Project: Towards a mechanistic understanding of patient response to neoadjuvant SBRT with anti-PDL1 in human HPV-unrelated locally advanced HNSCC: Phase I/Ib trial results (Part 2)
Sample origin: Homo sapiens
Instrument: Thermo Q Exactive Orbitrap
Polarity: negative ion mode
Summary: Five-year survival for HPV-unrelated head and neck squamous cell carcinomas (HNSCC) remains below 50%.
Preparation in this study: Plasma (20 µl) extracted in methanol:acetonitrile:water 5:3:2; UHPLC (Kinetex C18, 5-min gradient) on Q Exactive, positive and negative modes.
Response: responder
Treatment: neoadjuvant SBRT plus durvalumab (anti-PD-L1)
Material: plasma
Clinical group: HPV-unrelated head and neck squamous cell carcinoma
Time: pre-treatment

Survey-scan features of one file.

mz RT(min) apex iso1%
135.006 2.22 2.6e4 -
142.003 2.23 2.8e4 -
147.049 2.23 2.2e4 -
269.212 2.24 3.8e4 -
114.008 2.25 1.4e5 -
118.023 2.25 8.2e4 -
117.008 2.25 5.2e4 -
187.045 2.25 4.8e4 -
255.063 2.25 3.5e4 -
172.014 2.25 3.4e4 -
134.011 2.25 3.3e4 -
214.048 2.25 2.8e4 -
173.021 2.25 2.5e4 -
121.039 2.25 1.3e5 -
133.039 2.25 1.3e5 -
106.016 2.25 1.2e5 -
164.045 2.25 1.1e5 -
197.046 2.25 1.1e5 -
107.995 2.25 9.1e4 -
118.014 2.25 8.4e4 -
125.034 2.25 7.9e4 -
150.017 2.25 5.4e4 -
157.027 2.25 5.1e4 -
166.025 2.25 4.5e4 -
136.998 2.25 4.1e4 -
230.068 2.25 4.0e4 -
198.065 2.25 3.6e4 -
253.048 2.25 3.4e4 -
251.105 2.25 3.1e4 -
197.082 2.25 3.0e4 -
142.022 2.26 1.1e5 -
180.040 2.26 6.7e4 -
226.061 2.26 3.7e4 -
181.015 2.26 3.1e4 -
197.154 2.27 7.6e4 -
164.028 2.27 3.5e4 -
175.049 2.27 3.2e4 -
226.073 2.27 6.5e4 -
241.084 2.27 6.0e4 -
212.068 2.27 6.0e4 -
203.068 2.27 3.7e4 -
214.060 2.27 3.6e4 -
160.038 2.28 1.7e5 -
202.036 2.28 1.7e5 -
160.014 2.28 1.6e5 -
169.026 2.28 1.6e5 -
160.050 2.28 1.6e5 -
165.020 2.28 1.6e5 -
183.067 2.28 1.5e5 -
210.041 2.28 1.5e5 -
128.024 2.28 1.5e5 -
67.029 2.28 1.5e5 -
104.011 2.28 1.5e5 -
193.026 2.28 1.5e5 -
119.047 2.28 1.4e5 -
189.041 2.28 1.4e5 -
196.026 2.28 1.3e5 -
121.003 2.28 1.3e5 -
133.027 2.28 1.3e5 -
239.068 2.28 1.2e5 -
192.031 2.28 1.2e5 -
123.006 2.28 1.2e5 -
173.033 2.28 1.2e5 -
214.073 2.28 1.2e5 -
215.068 2.28 1.2e5 -
171.049 2.28 1.1e5 -
176.057 2.28 1.1e5 -
229.047 2.28 1.1e5 -
237.053 2.28 1.1e5 -
158.022 2.28 1.1e5 -
172.038 2.28 1.1e5 -
223.037 2.28 1.1e5 -
187.036 2.28 1.1e5 -
216.052 2.28 1.0e5 -
234.053 2.28 1.0e5 -
200.021 2.28 1.0e5 -
199.062 2.28 9.8e4 -
154.040 2.28 9.5e4 -
209.021 2.28 9.5e4 -
214.036 2.28 9.3e4 -
123.038 2.28 9.2e4 -
252.064 2.28 9.0e4 -
126.030 2.28 9.0e4 -
172.051 2.28 8.8e4 -
228.052 2.28 8.8e4 -
167.020 2.28 8.7e4 -
105.008 2.28 8.6e4 -
201.041 2.28 8.5e4 -
100.014 2.28 8.2e4 -
106.027 2.28 8.2e4 -
168.043 2.28 8.1e4 -
191.056 2.28 7.8e4 -
222.041 2.28 7.7e4 -
194.034 2.28 7.3e4 -
250.048 2.28 7.1e4 -
208.026 2.28 6.9e4 -
243.063 2.28 6.9e4 -
185.021 2.28 6.9e4 -
197.034 2.28 6.7e4 -
195.030 2.28 6.7e4 -
241.047 2.28 6.5e4 -
148.001 2.28 6.2e4 -
140.012 2.28 6.2e4 -
149.022 2.28 6.1e4 -
157.038 2.28 6.0e4 -
198.053 2.28 5.8e4 -
189.052 2.28 5.7e4 -
203.057 2.28 5.7e4 -
226.036 2.28 5.6e4 -
261.064 2.28 5.5e4 -
231.063 2.28 5.4e4 -
127.016 2.28 5.2e4 -
218.068 2.28 5.2e4 -
192.052 2.28 5.1e4 -
162.017 2.28 5.1e4 -
253.084 2.28 5.1e4 -
240.052 2.28 5.0e4 -
217.047 2.28 4.9e4 -
189.028 2.28 4.8e4 -
213.041 2.28 4.8e4 -
236.057 2.28 4.6e4 -
235.037 2.28 4.6e4 -
72.992 2.28 4.5e4 -
211.049 2.28 4.5e4 -
212.021 2.28 4.4e4 -
268.059 2.28 4.4e4 -
110.023 2.28 4.4e4 -
256.058 2.28 4.1e4 -
194.010 2.28 4.0e4 -
150.041 2.28 4.0e4 -
204.088 2.28 3.9e4 -
178.036 2.28 3.8e4 -
151.014 2.28 3.8e4 -
175.036 2.28 3.7e4 -
205.026 2.28 3.7e4 -
203.044 2.28 3.7e4 -
94.028 2.28 3.6e4 -
81.008 2.28 3.6e4 -
209.046 2.28 3.6e4 -
199.044 2.28 3.6e4 -
92.032 2.28 3.4e4 -
149.009 2.28 1.6e5 -
94.011 2.28 8.3e4 -
305.197 2.29 9.6e4 -
240.063 2.29 7.9e4 -
165.004 2.29 7.2e4 -
198.029 2.29 4.4e4 -
228.063 2.29 4.0e4 -
198.061 2.29 3.9e4 -
221.057 2.29 1.7e5 -
211.037 2.29 1.6e5 -
177.041 2.29 1.6e5 -
132.006 2.29 1.6e5 -
187.062 2.29 1.5e5 -
137.046 2.29 1.3e5 -
224.068 2.29 1.2e5 -
365.218 2.29 1.2e5 -
202.073 2.29 1.2e5 -
135.066 2.29 1.1e5 -
185.033 2.29 1.1e5 -
148.038 2.29 1.0e5 -
204.052 2.29 1.0e5 -
187.025 2.29 1.0e5 -
215.032 2.29 9.9e4 -
187.049 2.29 9.2e4 -
137.034 2.29 9.1e4 -
94.040 2.29 9.1e4 -
210.053 2.29 9.0e4 -
467.286 2.29 8.9e4 -
176.020 2.29 8.7e4 -
188.020 2.29 8.6e4 -
173.057 2.29 8.5e4 -
197.021 2.29 8.1e4 -
248.069 2.29 7.8e4 -
162.066 2.29 7.3e4 -
179.056 2.29 7.1e4 -
137.022 2.29 7.1e4 -
164.033 2.29 6.6e4 -
251.068 2.29 6.5e4 -
219.042 2.29 6.4e4 -
75.007 2.29 6.4e4 -
229.084 2.29 6.3e4 -
266.079 2.29 6.3e4 -
162.053 2.29 5.7e4 -
246.053 2.29 5.7e4 -
199.049 2.29 5.4e4 -
224.032 2.29 5.4e4 -
254.079 2.29 5.3e4 -
279.075 2.29 5.1e4 -
164.057 2.29 4.8e4 -
194.021 2.29 4.7e4 -
263.080 2.29 4.7e4 -
112.998 2.29 4.7e4 -
249.064 2.29 4.6e4 -
187.081 2.29 4.4e4 -
178.049 2.29 4.1e4 -
247.073 2.29 4.1e4 -
197.065 2.29 4.1e4 -
211.062 2.29 4.0e4 -
247.048 2.29 3.8e4 -
189.060 2.29 3.7e4 -
236.032 2.29 3.6e4 -
278.079 2.29 3.5e4 -
176.033 2.29 3.3e4 -
237.064 2.29 3.0e4 -
152.045 2.30 7.2e4 -
81.044 2.30 6.1e4 -
109.027 2.30 4.2e4 -
251.105 2.30 3.9e4 -
185.070 2.30 3.9e4 -
206.031 2.30 3.5e4 -
279.111 2.30 2.8e4 -
135.019 2.31 1.6e5 -
79.016 2.31 1.6e5 -
98.034 2.31 1.5e5 -
96.019 2.31 1.1e5 -
115.014 2.31 1.1e5 -
109.998 2.31 1.0e5 -
139.025 2.31 8.6e4 -
105.019 2.31 7.5e4 -
85.003 2.31 7.1e4 -
173.009 2.31 6.7e4 -
149.034 2.31 5.9e4 -
109.014 2.31 5.5e4 -
124.998 2.31 5.4e4 -
146.009 2.31 5.2e4 -
100.003 2.31 4.7e4 -
96.031 2.31 4.7e4 -
179.020 2.31 4.1e4 -
127.015 2.31 3.5e4 -
151.061 2.31 3.5e4 -
126.008 2.31 3.4e4 -
145.027 2.31 1.2e5 -
115.029 2.31 8.5e4 -
77.013 2.31 8.3e4 -
125.017 2.31 6.4e4 -
137.009 2.31 5.3e4 -
227.032 2.31 5.3e4 -
140.045 2.31 5.1e4 -
152.009 2.31 4.9e4 -
139.014 2.31 4.1e4 -
181.015 2.31 3.7e4 -
136.033 2.31 2.9e4 -
453.271 2.32 7.8e4 -
266.116 2.32 3.9e4 -
105.027 2.32 5.0e4 -
188.045 2.32 3.8e4 -
131.024 2.32 3.4e4 -
83.000 2.32 3.2e4 -
197.082 2.32 3.0e4 -
181.051 2.33 1.5e5 -
129.019 2.33 1.2e5 -
119.007 2.33 4.9e4 -
295.807 2.33 4.6e4 -
175.036 2.33 3.9e4 -
88.005 2.33 3.6e4 -
188.033 2.34 4.1e4 -
192.015 2.34 2.8e4 -
270.075 2.35 2.8e4 -
114.008 2.35 1.4e5 -
172.014 2.35 2.9e4 -
222.053 2.36 1.5e5 -
201.052 2.36 1.1e5 -
181.026 2.36 1.1e5 -
212.045 2.36 6.3e4 -
171.018 2.36 5.8e4 -
174.049 2.36 5.1e4 -
195.054 2.36 5.0e4 -
249.053 2.36 4.8e4 -
253.809 2.36 4.8e4 -
260.069 2.36 4.7e4 -
275.080 2.36 4.7e4 -
524.278 2.36 4.5e4 -
173.029 2.36 3.8e4 -
191.020 2.36 3.8e4 -
186.005 2.36 3.7e4 -
231.042 2.36 3.5e4 -
277.059 2.36 3.2e4 -
129.045 2.36 2.8e4 -
164.057 2.36 2.7e4 -
236.069 2.37 1.4e5 -
183.054 2.37 1.3e5 -
235.073 2.37 1.1e5 -
144.039 2.37 1.0e5 -
171.054 2.37 1.0e5 -
206.046 2.37 1.0e5 -
250.084 2.37 1.0e5 -
238.048 2.37 9.9e4 -
196.050 2.37 8.8e4 -
208.037 2.37 8.4e4 -
220.037 2.37 8.0e4 -
224.057 2.37 8.0e4 -
182.010 2.37 7.1e4 -
264.064 2.37 7.1e4 -
170.022 2.37 6.5e4 -
226.048 2.37 5.9e4 -
262.084 2.37 5.7e4 -
232.037 2.37 5.7e4 -
179.023 2.37 5.6e4 -
196.038 2.37 5.5e4 -
157.027 2.37 5.3e4 -
153.019 2.37 5.2e4 -
210.065 2.37 5.2e4 -
185.010 2.37 5.1e4 -
143.047 2.37 5.0e4 -
208.050 2.37 5.0e4 -
181.039 2.37 4.9e4 -
143.018 2.37 4.7e4 -
169.034 2.37 4.5e4 -
180.018 2.37 4.5e4 -
205.026 2.37 4.2e4 -
193.039 2.37 4.1e4 -
262.048 2.37 3.7e4 -
174.005 2.38 3.1e4 -
299.259 2.39 6.5e4 -
151.014 2.39 2.7e4 -
88.005 2.41 2.8e4 -
114.008 2.42 1.5e5 -
84.008 2.42 7.8e4 -
109.022 2.42 7.3e4 -
198.065 2.42 4.7e4 -
179.023 2.42 3.7e4 -
243.100 2.42 3.3e4 -
268.059 2.42 3.1e4 -
116.011 2.42 3.0e4 -
104.000 2.42 3.0e4 -
124.026 2.42 3.0e4 -
161.022 2.42 2.9e4 -
276.064 2.42 2.9e4 -
254.043 2.42 2.6e4 -
239.032 2.42 3.0e4 -
443.242 2.43 3.6e4 -
200.045 2.43 2.6e4 -
215.057 2.43 2.3e4 -
279.075 2.43 3.1e4 -
149.082 2.45 3.0e4 -
100.022 2.47 2.3e4 -
150.049 2.47 2.3e4 -
127.016 2.47 3.6e4 -
86.023 2.47 2.9e4 -
114.018 2.47 2.5e4 -
145.022 2.48 3.5e4 -
236.057 2.48 3.4e4 -
131.024 2.48 3.3e4 -
92.013 2.48 2.9e4 -
192.015 2.48 2.9e4 -
141.029 2.48 2.9e4 -
147.049 2.48 2.7e4 -
256.059 2.48 2.6e4 -
198.061 2.48 2.6e4 -
103.029 2.48 2.3e4 -
223.049 2.48 2.3e4 -
148.070 2.48 2.3e4 -
500.278 2.49 7.2e4 -
198.029 2.49 2.9e4 -
197.082 2.49 2.9e4 -
193.051 2.49 2.7e4 -
114.008 2.50 1.2e5 -
110.023 2.50 2.6e4 -
213.185 2.51 1.3e5 -
104.000 2.51 2.9e4 -
88.005 2.51 2.1e4 -
147.019 2.52 4.5e4 -
134.011 2.52 2.8e4 -
81.008 2.54 2.4e4 -
236.032 2.54 2.3e4 -
215.104 2.54 3.2e4 -
833.519 2.54 3.0e4 -
239.201 2.54 2.9e4 -
180.018 2.54 2.3e4 -
199.045 2.54 2.2e4 -
297.243 2.55 7.3e4 -
116.011 2.56 2.3e4 -
186.030 2.56 2.2e4 -
124.026 2.57 2.3e4 -
110.023 2.57 2.1e4 -
127.016 2.57 3.1e4 -
112.014 2.57 2.7e4 -
150.041 2.57 2.7e4 -
205.026 2.57 2.6e4 -
131.023 2.57 2.4e4 -
122.054 2.57 2.4e4 -
178.049 2.57 2.4e4 -
135.006 2.59 2.0e4 -
139.050 2.59 1.9e4 -
191.093 2.59 2.1e4 -
534.408 2.60 2.7e4 -
818.590 2.60 2.5e4 -
114.008 2.61 1.1e5 -
117.032 2.61 2.0e4 -
804.576 2.61 3.0e4 -
278.116 2.61 2.4e4 -
205.026 2.61 2.3e4 -
240.052 2.61 2.3e4 -
170.071 2.61 2.1e4 -
176.093 2.61 1.9e4 -
173.029 2.63 2.5e4 -
476.278 2.63 6.6e4 -
236.057 2.65 1.9e4 -
557.496 2.66 8.8e4 -
